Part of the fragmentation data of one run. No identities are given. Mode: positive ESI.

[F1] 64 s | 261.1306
strong (>30%): 261.1304
medium (5-30%): 149.0121 131.0021
weak (<5%): 107.0874 151.0276 152.9310

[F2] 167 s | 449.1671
strong (>30%): 229.0973 184.0756 183.0916
medium (5-30%): 230.0995 188.0716 130.0659 156.0800 185.0784

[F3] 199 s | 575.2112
strong (>30%): 575.2112
medium (5-30%): 572.3204 181.0489 337.1041 365.1367 249.1082 265.1400 395.1752 571.3193 265.0972

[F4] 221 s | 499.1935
strong (>30%): 499.1933
medium (5-30%): 285.0652 233.0786 267.0536 184.0749 258.0841 229.0963 305.0338 179.0025 291.1188

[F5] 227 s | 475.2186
strong (>30%): 229.0967 184.0755
medium (5-30%): 183.0909 230.1005 130.0653 185.0786 188.0699 146.0592
weak (<5%): 257.0924 156.0816

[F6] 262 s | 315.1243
strong (>30%): 149.0591 105.0339
medium (5-30%): 150.0631

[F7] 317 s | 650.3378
strong (>30%): 230.1132 337.1050
medium (5-30%): 213.0857 231.1158 70.0661 133.0608 338.1084
weak (<5%): 308.1509

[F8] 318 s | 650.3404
strong (>30%): 230.1125 337.1036
medium (5-30%): 213.0872 338.1084 231.1159 365.1369 123.0411 393.2454 70.0657 262.1443

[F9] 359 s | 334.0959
strong (>30%): 149.0594 105.0336
medium (5-30%): 197.0119 215.0224 179.0015 160.9907 150.0629
weak (<5%): 106.0367

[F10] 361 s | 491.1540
strong (>30%): 149.0596 334.0953 105.0336 475.1069
medium (5-30%): 371.0798 215.0224 197.0123 476.1090 389.0912 179.0016

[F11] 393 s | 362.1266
strong (>30%): 105.0336 163.0754
medium (5-30%): 164.0780 179.0027 197.0101
weak (<5%): 106.0381

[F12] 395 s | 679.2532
strong (>30%): 337.1047 365.1362
medium (5-30%): 338.1079 366.1407

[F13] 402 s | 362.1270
strong (>30%): 105.0336 163.0750
medium (5-30%): 215.0226 197.0118 106.0368 179.0015 164.0783 160.9909

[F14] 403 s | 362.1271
strong (>30%): 105.0337 163.0749
medium (5-30%): 197.0123 215.0223 179.0013 106.0368 164.0783 160.9910

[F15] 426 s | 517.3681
strong (>30%): 517.3708
medium (5-30%): 133.0854 357.2319
weak (<5%): 339.2207 181.0822 123.0404 137.0574 177.0907 375.2445 255.1178

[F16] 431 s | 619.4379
strong (>30%): 619.4388
medium (5-30%): 540.0061 477.9892
weak (<5%): 558.0155 323.2544 475.9938 455.9873 393.9704 413.9778 415.9728

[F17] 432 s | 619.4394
strong (>30%): 619.4394
medium (5-30%): 540.0055 477.9890
weak (<5%): 558.0149 323.2557 475.9946 393.9718 455.9884 413.9761 415.9713

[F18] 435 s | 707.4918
strong (>30%): 707.4919
weak (<5%): 365.1341

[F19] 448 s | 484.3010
strong (>30%): 484.2996
medium (5-30%): 209.0777 123.0403 133.0847 481.2836 482.3044 121.0631 367.1956 407.2092 95.0852

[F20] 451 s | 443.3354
strong (>30%): 443.3336
medium (5-30%): 123.0416
weak (<5%): 121.1013 137.0573 99.0477 139.0731 135.1152 144.0626 184.9533 157.0165

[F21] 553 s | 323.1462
strong (>30%): 323.1470 86.0951
medium (5-30%): 191.0651 123.0786 251.1245 321.1619 183.0610 179.1056 119.0823 81.0689

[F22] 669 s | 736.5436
strong (>30%): 74.0970
medium (5-30%): 197.0779 195.1005 255.1201 123.0399 209.0794 193.0845 181.0832 211.0931 387.1997

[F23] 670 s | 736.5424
strong (>30%): 74.0971 123.0417
medium (5-30%): 195.0989 211.0923 255.1203 209.0762 341.1572 385.1820 329.1543 193.0830

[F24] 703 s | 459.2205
strong (>30%): 123.0418 255.1194 137.0573 181.0831 197.0783
medium (5-30%): 269.1337 183.0614 121.0630 237.1073 195.0975

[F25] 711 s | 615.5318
strong (>30%): 615.5318
medium (5-30%): 181.0836 123.0421 333.2773 237.1100 195.0982 329.1573 209.0772 255.1203 137.0573

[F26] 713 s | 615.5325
strong (>30%): 615.5315
medium (5-30%): 123.0423 181.0825 195.0975 237.1102 197.0809 255.1216 137.0575 209.0786 329.1558

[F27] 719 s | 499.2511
strong (>30%): 123.0413 181.0846 255.1214
medium (5-30%): 195.0989 223.0941 137.0576 237.1104 209.0785 197.0765 121.0617

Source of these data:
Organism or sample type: Homo sapiens
Acquired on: maXis
Study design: Preterm infants born to mothers with or without a history of asthma were followed in the NICU. Stool (FS) and breast milk feed (BMS) samples were profiled by untargeted LC-MS/MS to compare metabolomes between maternal asthma and control groups over the first weeks of life.
Method: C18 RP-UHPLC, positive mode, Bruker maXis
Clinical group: preterm infant
Material: milk feed
Title: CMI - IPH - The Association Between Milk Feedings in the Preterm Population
